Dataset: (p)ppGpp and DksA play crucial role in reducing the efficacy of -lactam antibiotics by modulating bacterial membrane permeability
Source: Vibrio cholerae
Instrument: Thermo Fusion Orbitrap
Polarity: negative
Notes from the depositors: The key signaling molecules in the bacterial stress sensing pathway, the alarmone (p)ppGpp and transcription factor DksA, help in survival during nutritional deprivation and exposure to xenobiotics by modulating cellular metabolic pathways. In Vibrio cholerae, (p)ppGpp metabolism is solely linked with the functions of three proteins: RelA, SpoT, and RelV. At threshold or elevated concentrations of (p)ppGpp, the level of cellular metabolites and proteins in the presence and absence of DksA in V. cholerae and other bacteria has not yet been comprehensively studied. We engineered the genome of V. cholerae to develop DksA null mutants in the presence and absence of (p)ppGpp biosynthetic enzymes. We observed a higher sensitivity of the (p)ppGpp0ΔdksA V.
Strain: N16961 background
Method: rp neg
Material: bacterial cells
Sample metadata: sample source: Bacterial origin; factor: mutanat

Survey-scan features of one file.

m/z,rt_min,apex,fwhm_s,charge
403.556,6.16,3.3e3,19,-
152.978,6.19,1.9e4,190,-
216.877,6.19,4.3e3,16,-
325.901,6.19,4.1e3,78,-
330.871,6.19,3.5e3,14,-
461.882,6.19,3.3e3,16,-
313.938,6.19,3.3e3,14,-
438.874,6.19,3.2e3,21,-
182.900,6.19,2.7e3,14,-
123.009,6.22,8.7e3,181,-
598.663,6.25,1.6e4,7,-
201.077,6.25,7.1e3,23,-
182.897,6.25,6.4e3,131,-
507.876,6.25,4.9e3,69,-
146.944,6.25,4.1e3,140,-
95.025,6.25,2.6e3,21,-
90.992,6.28,1.7e4,19,-
174.829,6.28,6.4e3,30,-
365.888,6.28,5.1e3,94,-
184.916,6.28,4.7e3,39,-
148.939,6.28,4.6e3,16,-
521.855,6.28,4.2e3,30,-
167.837,6.28,3.4e3,23,-
175.061,6.31,3.4e4,7,-
113.000,6.31,1.2e4,11,-
415.220,6.31,8.4e3,7,-
439.889,6.31,7.8e3,204,-
269.212,6.31,4.7e3,39,-
172.098,6.31,4.0e3,11,-
572.852,6.31,3.8e3,23,-
163.847,6.31,2.6e3,12,-
130.944,6.34,3.3e4,34,-
136.863,6.34,8.1e3,12,-
192.993,6.34,6.7e3,165,-
88.988,6.34,4.0e3,11,-
307.896,6.34,3.5e3,41,-
427.220,6.37,1.9e4,9,-
299.919,6.37,1.3e4,311,-
219.952,6.37,6.6e3,225,-
171.103,6.37,6.0e3,239,-
409.006,6.37,3.3e3,19,-
91.014,6.40,2.0e4,37,-
221.903,6.40,5.3e3,122,-
128.878,6.40,3.8e3,18,-
330.921,6.40,3.0e3,11,-
101.024,6.43,3.7e4,60,-
227.013,6.43,2.7e4,7,-
342.897,6.43,2.9e3,16,-
263.956,6.43,2.7e3,14,-
299.924,6.43,2.7e3,16,-
177.957,6.46,1.4e4,204,-
90.992,6.46,1.2e4,11,-
216.877,6.46,4.0e3,9,-
101.941,6.46,3.2e3,9,-
90.774,6.49,5.3e3,28,-
76.988,6.49,4.8e3,18,-
172.941,6.49,3.5e3,18,-
197.808,6.49,3.4e3,14,-
420.841,6.49,3.2e3,30,-
234.912,6.49,3.1e3,19,-
102.949,6.52,1.0e4,259,-
115.015,6.52,4.6e3,188,-
578.869,6.52,4.3e3,11,-
289.934,6.52,3.7e3,14,-
142.992,6.52,2.8e3,14,-
136.863,6.55,8.2e3,12,-
280.938,6.55,8.1e3,46,-
114.990,6.55,6.8e3,11,-
223.840,6.55,4.7e3,25,-
222.950,6.55,4.6e3,37,-
199.887,6.55,4.3e3,35,-
358.199,6.58,1.8e4,5,-
126.979,6.58,3.6e3,16,-
153.019,6.60,2.2e4,7,-
233.861,6.60,4.0e3,46,-
150.999,6.60,3.8e3,16,-
169.051,6.60,3.5e3,19,-
90.993,6.63,2.0e4,39,-
332.162,6.63,1.3e4,7,-
311.041,6.63,6.3e3,7,-
199.098,6.63,6.3e3,55,-
184.950,6.63,4.6e3,110,-
224.909,6.63,4.0e3,43,-
73.029,6.63,3.9e3,105,-
184.916,6.63,3.9e3,55,-
413.882,6.63,3.4e3,12,-
112.971,6.63,3.3e3,12,-
143.108,6.63,3.2e3,23,-
576.864,6.63,3.0e3,71,-
117.019,6.66,3.2e4,119,-
163.040,6.66,1.9e4,16,-
114.990,6.66,8.2e3,16,-
173.550,6.66,4.9e3,19,-
330.204,6.69,1.5e4,9,-
157.051,6.69,1.3e4,243,-
136.863,6.69,4.7e3,7,-
201.889,6.69,4.5e3,69,-
292.987,6.69,3.3e3,19,-
213.915,6.69,3.1e3,18,-
403.879,6.69,2.8e3,37,-
141.056,6.72,2.3e4,25,-
311.159,6.72,2.0e4,5,-
224.921,6.72,3.9e3,16,-
159.066,6.75,2.7e4,18,-
362.172,6.75,8.9e3,7,-
147.970,6.75,5.1e3,121,-
199.887,6.75,3.5e3,12,-
164.035,6.75,3.2e3,23,-
203.886,6.75,3.1e3,16,-
100.933,6.78,3.3e4,27,-
150.947,6.78,4.4e3,32,-
438.874,6.78,4.1e3,50,-
548.874,6.78,3.2e3,14,-
247.061,6.78,2.9e3,7,-
390.204,6.81,2.5e4,7,-
136.863,6.81,6.6e3,7,-
163.941,6.81,4.9e3,23,-
267.010,6.81,4.9e3,19,-
388.874,6.81,4.3e3,9,-
269.845,6.81,4.0e3,25,-
124.040,6.81,3.4e3,41,-
107.994,6.81,3.4e3,11,-
233.004,6.81,3.3e3,16,-
221.046,6.84,2.0e4,7,-
174.828,6.84,5.2e3,18,-
172.832,6.84,5.1e3,215,-
250.145,6.84,3.4e3,50,-
232.935,6.84,3.4e3,32,-
235.909,6.84,3.3e3,21,-
191.020,6.84,3.3e3,32,-
485.887,6.87,5.1e3,80,-
673.876,6.87,4.7e3,37,-
524.849,6.87,4.5e3,94,-
367.919,6.87,4.5e3,101,-
230.956,6.90,2.3e4,225,-
344.183,6.90,2.3e4,11,-
136.863,6.90,5.8e3,9,-
526.288,6.90,5.2e3,7,-
172.941,6.90,3.6e3,16,-
617.225,6.90,3.3e3,46,-
279.857,6.93,8.9e3,78,-
113.061,6.93,7.3e3,18,-
420.900,6.93,3.4e3,19,-
360.858,6.93,3.0e3,12,-
464.879,6.93,2.7e3,16,-
154.014,6.96,1.6e4,32,-
90.995,6.96,1.3e4,30,-
253.011,6.96,4.0e3,16,-
377.006,6.96,3.8e3,14,-
303.896,6.96,3.5e3,21,-
222.984,6.96,3.5e3,30,-
85.029,6.96,2.8e3,12,-
330.921,6.99,3.4e3,28,-
667.859,6.99,3.4e3,25,-
274.016,6.99,2.4e3,12,-
363.120,7.02,2.5e4,5,-
243.172,7.02,1.3e4,7,-
193.035,7.02,5.0e3,191,-
416.847,7.02,3.7e3,19,-
435.894,7.02,3.3e3,12,-
112.971,7.02,2.8e3,18,-
126.979,7.05,5.1e3,62,-
666.842,7.05,4.2e3,21,-
165.019,7.08,2.9e4,11,-
413.882,7.08,4.9e3,19,-
306.924,7.08,4.7e3,43,-
452.850,7.08,3.2e3,32,-
113.001,7.08,3.0e3,12,-
112.023,7.08,3.0e3,32,-
538.845,7.08,2.5e3,14,-
330.204,7.11,3.5e4,11,-
158.082,7.11,1.7e4,154,-
146.923,7.11,1.5e4,177,-
411.881,7.11,1.1e4,193,-
91.234,7.11,7.4e3,30,-
401.853,7.11,5.8e3,99,-
511.853,7.11,5.4e3,142,-
498.916,7.11,4.9e3,78,-
342.897,7.11,4.2e3,7,-
169.051,7.11,3.9e3,16,-
144.943,7.11,3.8e3,30,-
212.979,7.14,1.3e4,83,-
227.967,7.14,5.4e3,168,-
388.874,7.14,4.6e3,43,-
151.040,7.14,3.6e3,37,-
206.922,7.14,3.0e3,12,-
193.952,7.14,2.9e3,16,-
168.989,7.17,2.6e4,66,-
207.012,7.17,2.3e4,11,-
401.241,7.17,1.8e4,5,-
146.988,7.17,5.4e3,53,-
162.940,7.17,4.6e3,142,-
364.878,7.17,3.7e3,53,-
143.935,7.17,3.5e3,35,-
461.882,7.17,3.4e3,12,-
622.879,7.17,3.3e3,27,-
160.842,7.20,2.8e4,11,-
231.944,7.20,1.1e4,208,-
174.829,7.20,6.0e3,21,-
432.866,7.20,4.4e3,11,-
176.960,7.20,4.4e3,113,-
361.872,7.20,4.1e3,18,-
159.982,7.20,4.0e3,34,-
387.877,7.22,3.9e3,48,-
381.019,7.22,3.3e3,19,-
198.932,7.22,3.2e3,21,-
140.986,7.25,1.7e4,294,-
90.992,7.25,1.3e4,18,-
114.990,7.28,9.0e3,37,-
200.998,7.28,5.5e3,53,-
315.878,7.28,5.1e3,90,-
90.774,7.28,4.7e3,14,-
215.093,7.28,4.6e3,28,-
199.060,7.28,4.1e3,12,-
142.996,7.28,4.0e3,14,-
163.929,7.28,3.0e3,25,-
167.035,7.31,9.8e3,11,-
598.854,7.31,4.9e3,110,-
149.024,7.31,4.7e3,96,-
201.113,7.31,4.1e3,18,-
150.947,7.31,3.7e3,18,-
116.035,7.34,2.7e4,121,-
378.167,7.34,1.8e4,9,-
349.912,7.34,5.9e3,174,-
187.061,7.34,4.5e3,12,-
232.935,7.34,4.4e3,11,-
435.906,7.34,3.8e3,19,-
364.939,7.34,3.8e3,16,-
560.887,7.34,3.4e3,21,-
192.959,7.37,5.7e3,105,-
234.912,7.37,4.8e3,53,-
424.912,7.37,4.2e3,11,-
218.982,7.37,3.4e3,12,-
113.000,7.37,3.0e3,18,-
185.082,7.40,9.4e3,213,-
357.215,7.40,8.1e3,14,-
328.224,7.43,1.9e4,11,-
136.040,7.43,6.7e3,14,-
429.236,7.43,5.5e3,18,-
548.874,7.43,5.0e3,44,-
135.045,7.43,4.2e3,11,-
339.878,7.43,3.6e3,11,-
268.083,7.46,2.5e4,14,-
186.114,7.46,1.4e4,9,-
267.010,7.49,5.6e3,46,-
592.837,7.49,4.2e3,16,-
124.040,7.49,3.2e3,25,-
148.970,7.52,2.1e4,280,-
329.124,7.52,8.2e3,11,-
417.900,7.52,4.7e3,94,-
184.916,7.52,4.5e3,14,-
299.931,7.52,3.8e3,19,-
185.911,7.52,3.2e3,25,-
479.869,7.55,6.8e3,117,-
248.922,7.55,6.6e3,16,-
536.884,7.55,3.5e3,19,-
101.024,7.58,3.3e4,96,-
91.014,7.58,1.8e4,27,-
143.071,7.58,1.3e4,179,-
179.035,7.58,1.1e4,25,-
188.998,7.61,1.1e4,82,-
340.224,7.61,1.0e4,7,-
521.855,7.61,5.3e3,57,-
130.979,7.61,4.1e3,16,-
289.886,7.61,3.7e3,23,-
329.007,7.61,3.7e3,16,-
321.904,7.61,3.2e3,14,-
229.156,7.64,1.0e4,7,-
204.957,7.64,9.9e3,152,-
264.992,7.64,5.6e3,25,-
195.855,7.64,4.9e3,25,-
221.903,7.64,4.7e3,43,-
283.021,7.64,4.2e3,7,-
119.907,7.64,4.0e3,14,-
458.868,7.64,3.3e3,21,-
154.974,7.67,3.3e4,138,-
480.886,7.67,6.8e3,142,-
76.988,7.67,4.8e3,74,-
150.999,7.67,4.5e3,32,-
272.912,7.67,4.2e3,39,-
673.875,7.67,4.1e3,12,-
149.003,7.67,3.7e3,19,-
182.989,7.70,3.2e4,67,-
143.108,7.70,4.8e3,39,-
281.006,7.70,4.4e3,21,-
169.051,7.70,4.2e3,21,-
252.974,7.70,3.3e3,7,-
147.963,7.73,1.2e4,268,-
164.035,7.73,1.0e4,9,-
264.935,7.73,7.8e3,172,-
249.905,7.73,4.9e3,115,-
525.867,7.73,4.2e3,19,-
285.001,7.76,1.0e4,58,-
245.984,7.76,7.8e3,46,-
233.003,7.76,7.2e3,27,-
197.082,7.76,4.8e3,11,-
159.986,7.76,4.1e3,53,-
358.199,7.79,3.2e4,7,-
138.020,7.79,2.7e4,16,-
195.064,7.79,1.7e4,5,-
219.031,7.79,1.2e4,9,-
225.927,7.79,7.3e3,108,-
447.919,7.79,4.7e3,87,-
514.325,7.82,2.7e4,7,-
90.993,7.82,1.6e4,41,-
392.183,7.82,1.3e4,18,-
199.043,7.82,7.7e3,7,-
245.989,7.82,5.6e3,32,-
229.010,7.82,5.2e3,21,-
239.988,7.82,4.5e3,7,-
90.996,7.84,1.2e4,18,-
157.087,7.84,1.0e4,41,-
500.853,7.84,6.2e3,19,-
174.829,7.84,5.3e3,27,-
126.881,7.84,5.3e3,142,-
342.240,7.87,1.4e4,14,-
228.994,7.87,1.3e4,62,-
254.990,7.87,1.1e4,69,-
91.235,7.87,9.5e3,39,-
276.924,7.87,6.8e3,55,-
456.862,7.87,5.2e3,96,-
178.994,7.87,5.2e3,30,-
372.994,7.87,4.9e3,16,-
191.014,7.90,1.1e4,74,-
127.076,7.90,8.7e3,14,-
147.970,7.90,4.3e3,48,-
235.020,7.90,3.9e3,12,-
207.012,7.90,3.9e3,12,-
199.000,7.93,1.4e4,32,-
168.030,7.93,1.3e4,12,-
196.984,7.93,1.2e4,28,-
242.990,7.93,9.9e3,46,-
142.992,7.93,7.6e3,60,-
352.854,7.93,6.1e3,18,-
306.022,7.93,3.5e3,12,-
339.878,7.93,3.3e3,16,-
508.877,7.96,8.0e3,71,-
447.919,7.96,5.7e3,7,-
205.029,7.96,5.1e3,60,-
277.991,7.96,4.9e3,18,-
200.920,7.96,4.2e3,23,-
151.040,7.96,3.8e3,18,-
269.103,7.99,2.0e4,7,-
91.014,7.99,1.5e4,30,-
181.917,7.99,9.2e3,154,-
224.999,7.99,9.2e3,55,-
178.949,7.99,8.8e3,135,-
169.008,7.99,7.3e3,11,-
376.904,7.99,6.7e3,78,-
598.854,7.99,6.0e3,34,-
370.887,8.02,9.3e3,73,-
589.842,8.02,7.0e3,37,-
212.998,8.02,5.7e3,19,-
208.937,8.05,1.4e4,181,-
230.988,8.05,1.3e4,18,-
286.996,8.08,2.2e4,53,-
216.993,8.08,1.5e4,18,-
317.007,8.08,1.2e4,85,-
453.868,8.08,6.7e3,71,-
381.868,8.08,5.2e3,35,-
267.010,8.08,5.2e3,16,-
568.840,8.08,4.1e3,11,-
211.000,8.11,2.4e4,76,-
223.020,8.11,2.1e4,44,-
153.056,8.11,1.7e4,12,-
152.997,8.11,1.4e4,18,-
236.979,8.11,1.4e4,18,-
289.012,8.11,1.2e4,75,-
418.916,8.11,1.2e4,149,-
90.995,8.11,9.0e3,50,-
236.999,8.11,6.9e3,58,-
387.115,8.11,6.1e3,138,-
302.899,8.11,6.1e3,183,-
566.903,8.11,4.6e3,27,-
261.135,8.14,3.3e4,11,-
485.204,8.14,2.4e4,9,-
183.005,8.14,1.5e4,7,-
221.004,8.14,1.3e4,55,-
292.006,8.14,1.3e4,74,-
375.985,8.14,8.2e3,27,-
344.911,8.14,6.9e3,60,-
224.979,8.14,6.3e3,37,-
294.982,8.17,2.1e4,12,-
531.884,8.17,1.4e4,128,-
173.003,8.17,1.2e4,44,-
363.029,8.17,9.0e3,60,-
343.979,8.17,8.2e3,44,-
332.922,8.17,7.7e3,202,-
154.992,8.17,6.7e3,37,-
198.932,8.17,4.5e3,18,-
317.114,8.20,1.4e4,12,-
291.986,8.20,1.0e4,20,-
372.902,8.20,8.8e3,90,-
320.886,8.20,7.5e3,90,-
193.051,8.20,7.1e3,9,-
154.933,8.20,7.0e3,69,-
275.016,8.20,6.1e3,16,-
260.005,8.20,4.9e3,78,-
667.859,8.20,4.8e3,60,-
385.880,8.23,9.8e3,78,-
